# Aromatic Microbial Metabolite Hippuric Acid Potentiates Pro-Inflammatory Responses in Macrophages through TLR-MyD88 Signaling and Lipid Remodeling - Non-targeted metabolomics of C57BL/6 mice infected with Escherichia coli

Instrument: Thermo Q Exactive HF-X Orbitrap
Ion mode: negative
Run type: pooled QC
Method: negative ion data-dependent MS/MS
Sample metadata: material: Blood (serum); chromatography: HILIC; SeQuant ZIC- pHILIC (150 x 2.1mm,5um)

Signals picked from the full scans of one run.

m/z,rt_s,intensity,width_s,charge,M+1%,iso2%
178.054,431,4.1e5,42,-,-,-
650.141,431,1.5e6,29,-,-,-
286.912,431,1.2e6,30,-,-,-
209.934,431,7.8e5,30,1,16,-
232.925,431,7.6e5,13,-,-,-
98.974,431,5.0e5,21,-,-,-
189.035,431,4.9e5,13,-,-,-
210.932,432,3.5e6,30,-,-,-
217.108,432,1.7e6,9,1,11,-
288.909,432,5.4e5,29,-,-,-
157.087,432,4.0e5,15,-,-,-
187.038,433,1.3e6,13,-,-,-
135.352,433,6.6e5,20,-,-,-
255.035,433,6.3e5,9,-,-,-
98.974,433,4.3e5,4,-,-,-
157.123,434,3.4e6,6,-,-,-
115.076,434,3.3e6,9,-,-,-
212.024,434,1.2e6,6,-,-,-
239.004,434,8.9e5,9,-,-,-
316.981,434,4.5e5,7,-,-,-
172.958,434,4.2e5,31,-,-,-
287.125,434,3.9e5,8,-,-,-
298.887,434,3.8e5,9,-,-,-
143.108,435,3.0e6,7,-,-,-
99.926,435,7.7e5,5,-,-,-
651.144,435,7.1e5,25,-,-,-
105.989,436,2.0e6,68,-,-,-
92.928,436,2.0e6,26,-,-,-
115.921,436,3.7e5,18,-,-,-
118.918,437,9.6e5,43,-,-,-
91.022,437,4.7e6,7,-,-,-
89.024,437,2.5e6,24,-,-,-
122.085,437,1.5e6,10,-,-,-
87.045,438,2.7e6,4,-,-,-
236.800,438,4.5e5,15,-,-,-
210.983,438,4.5e5,36,-,-,-
343.079,438,4.3e5,8,-,-,-
181.029,439,1.0e6,10,-,-,-
132.030,439,8.8e5,7,-,-,-
226.013,439,5.0e5,34,-,-,-
289.070,439,4.8e5,12,-,-,-
194.042,439,4.7e5,8,-,-,-
228.994,441,2.5e6,27,1,8,-
173.009,441,1.8e6,14,1,7,-
163.025,441,4.7e5,9,-,-,-
176.859,441,4.1e5,8,-,-,-
93.035,442,4.4e6,7,-,-,-
336.899,442,5.1e5,35,-,-,-
114.056,442,3.9e6,5,-,-,-
208.986,442,1.4e6,36,-,-,-
179.860,442,5.7e5,20,-,-,-
247.061,442,4.4e5,36,-,-,-
87.045,443,2.1e6,4,1,7,-
215.093,443,6.2e5,14,-,-,-
182.862,443,5.2e5,22,-,-,-
234.802,443,4.9e5,20,-,-,-
330.919,444,1.2e6,21,1,26,45
177.860,444,9.6e5,24,-,-,-
185.022,444,4.8e5,11,-,-,-
311.912,444,4.7e5,13,-,-,-
176.859,444,4.3e5,3,-,-,-
246.057,445,4.7e6,42,-,-,-
101.061,445,3.1e6,8,-,-,-
180.860,445,1.5e6,22,-,-,-
312.909,445,1.3e6,25,1,26,49
178.859,445,1.0e6,22,-,-,-
174.861,445,9.6e5,17,-,-,-
174.957,445,6.9e5,66,-,-,-
164.839,445,6.2e5,5,-,-,-
276.932,445,4.2e5,10,-,-,-
165.040,446,3.6e6,4,-,-,-
163.840,446,2.9e6,15,-,-,-
200.806,446,2.5e6,13,-,-,-
196.065,446,1.9e6,43,-,-,-
248.054,446,1.7e6,39,1,10,-
72.943,446,1.6e6,14,-,-,-
144.866,446,1.4e6,19,-,-,-
202.803,446,1.3e6,13,-,-,-
142.999,446,1.1e6,20,-,-,-
111.020,446,9.7e5,8,-,-,-
167.834,446,9.6e5,11,-,-,-
198.954,446,8.8e5,9,-,-,-
229.048,446,8.5e5,9,-,-,-
111.009,446,4.8e5,40,-,-,-
150.033,446,4.0e5,7,-,-,-
179.857,446,3.9e5,12,-,-,-
165.837,447,2.9e6,16,-,-,-
92.928,447,2.6e6,9,-,-,-
324.073,447,2.4e6,8,1,16,-
287.052,447,1.7e6,8,1,14,-
134.898,447,1.6e6,10,-,-,-
146.863,447,9.8e5,19,-,-,-
258.921,447,8.5e5,13,-,-,-
120.070,447,7.8e5,15,-,-,-
252.942,447,5.3e5,11,-,-,-
182.857,447,5.1e5,18,-,-,-
132.868,447,4.8e5,20,-,-,-
114.056,448,5.7e6,5,1,4,-
283.069,448,4.5e6,7,1,9,-
70.946,448,1.5e6,17,-,-,-
162.842,448,7.2e5,8,-,-,-
152.996,448,4.7e5,5,-,-,-
116.072,448,2.7e6,7,-,-,-
129.019,448,2.2e6,49,1,6,-
198.809,448,2.0e6,12,-,-,-
94.925,448,1.7e6,27,-,-,-
99.926,448,7.3e5,14,-,-,-
239.004,449,1.0e6,6,-,-,-
346.162,449,4.7e5,10,-,-,-
114.056,450,4.6e6,6,1,5,-
138.020,450,3.5e6,12,-,-,-
191.020,450,2.2e6,57,-,-,-
298.886,450,6.9e5,5,-,-,-
296.886,450,5.1e5,5,-,-,-
145.014,450,4.9e5,21,-,-,-
295.887,450,4.6e5,5,-,-,-
292.888,450,4.0e5,5,-,-,-
316.981,451,7.8e5,5,-,-,-
215.033,451,6.4e5,24,-,-,-
358.898,451,6.0e5,5,-,-,-
334.992,451,4.9e5,4,-,-,-
230.103,451,4.1e5,7,-,-,-
356.897,451,4.0e5,7,-,-,-
355.898,451,3.7e5,6,-,-,-
93.035,452,5.1e6,5,-,-,-
101.061,452,4.0e6,4,-,-,-
143.108,452,3.3e6,12,-,-,-
87.045,452,2.8e6,8,-,-,-
279.053,452,5.8e5,4,-,-,-
134.907,452,5.4e5,7,-,-,-
84.009,453,1.7e6,12,-,-,-
169.834,453,5.6e5,16,-,-,-
136.895,453,4.0e5,9,-,-,-
91.022,454,5.9e6,7,-,-,-
115.076,454,4.0e6,19,-,-,-
273.883,454,6.1e5,8,1,9,-
93.035,455,5.8e6,4,-,-,-
138.020,455,4.7e6,5,-,-,-
157.123,455,3.8e6,20,-,-,-
272.883,455,2.9e6,10,-,-,-
89.024,455,2.5e6,7,-,-,-
116.072,455,2.2e6,9,-,-,-
195.906,455,2.2e6,12,-,-,-
117.929,455,2.0e6,8,-,-,-
211.001,455,7.7e5,8,-,-,-
192.911,455,6.8e5,10,-,-,-
277.087,455,4.4e5,9,-,-,-
91.022,456,6.5e6,5,-,-,-
115.076,456,3.9e6,10,-,-,-
132.900,456,3.3e6,4,-,-,-
73.029,456,2.2e6,56,-,-,-
149.046,456,6.0e5,11,-,-,-
362.935,456,4.7e5,5,-,-,-
294.831,456,4.6e5,7,1,29,-
84.009,457,1.8e6,4,-,-,-
96.977,457,6.9e5,145,-,-,-
632.174,457,4.1e5,34,-,-,-
76.970,458,1.1e6,14,-,-,-
266.947,459,6.2e6,16,1,4,3
138.020,459,4.7e6,7,-,-,-
87.045,459,3.1e6,7,-,-,-
132.900,459,3.0e6,3,-,-,-
93.035,460,6.1e6,9,-,-,-
101.061,460,4.4e6,10,-,-,-
219.176,460,4.3e6,36,-,-,-
84.009,460,2.0e6,11,-,-,-
168.078,460,6.4e5,9,-,-,-
267.947,460,5.6e5,15,1,19,-
105.989,460,2.5e6,10,-,-,-
357.032,460,1.3e6,8,1,12,-
124.015,460,6.7e5,5,-,-,-
167.651,460,5.6e5,4,-,-,-
166.395,460,5.4e5,4,-,-,-
87.045,461,3.3e6,27,1,5,-
336.047,461,5.9e5,11,-,-,-
187.109,461,5.2e5,10,-,-,-
167.017,462,1.2e6,9,-,-,-
189.003,462,4.5e5,10,-,-,-
167.038,462,3.8e5,9,-,-,-
168.018,463,2.0e6,11,1,5,-
124.015,463,7.1e5,6,-,-,-
167.003,463,3.9e5,5,-,-,-
91.022,464,6.3e6,8,-,-,-
157.123,464,4.2e6,21,-,-,-
121.030,464,3.5e6,12,-,-,-
240.052,464,5.1e5,12,-,-,-
143.108,465,4.3e6,16,-,-,-
167.026,465,4.8e5,9,-,-,-
165.019,465,3.8e5,15,-,-,-
168.024,466,5.5e6,4,-,-,-
115.076,466,4.2e6,29,-,-,-
222.098,466,2.6e6,11,1,9,-
231.155,466,2.0e6,10,-,-,-
101.024,466,1.6e6,15,-,-,-
245.114,466,5.3e5,10,-,-,-
121.029,467,3.3e6,14,-,-,-
76.970,467,1.2e6,5,-,-,-
168.024,468,3.8e6,5,-,-,-
190.094,468,2.0e6,4,-,-,-
230.017,468,1.5e6,13,1,6,-
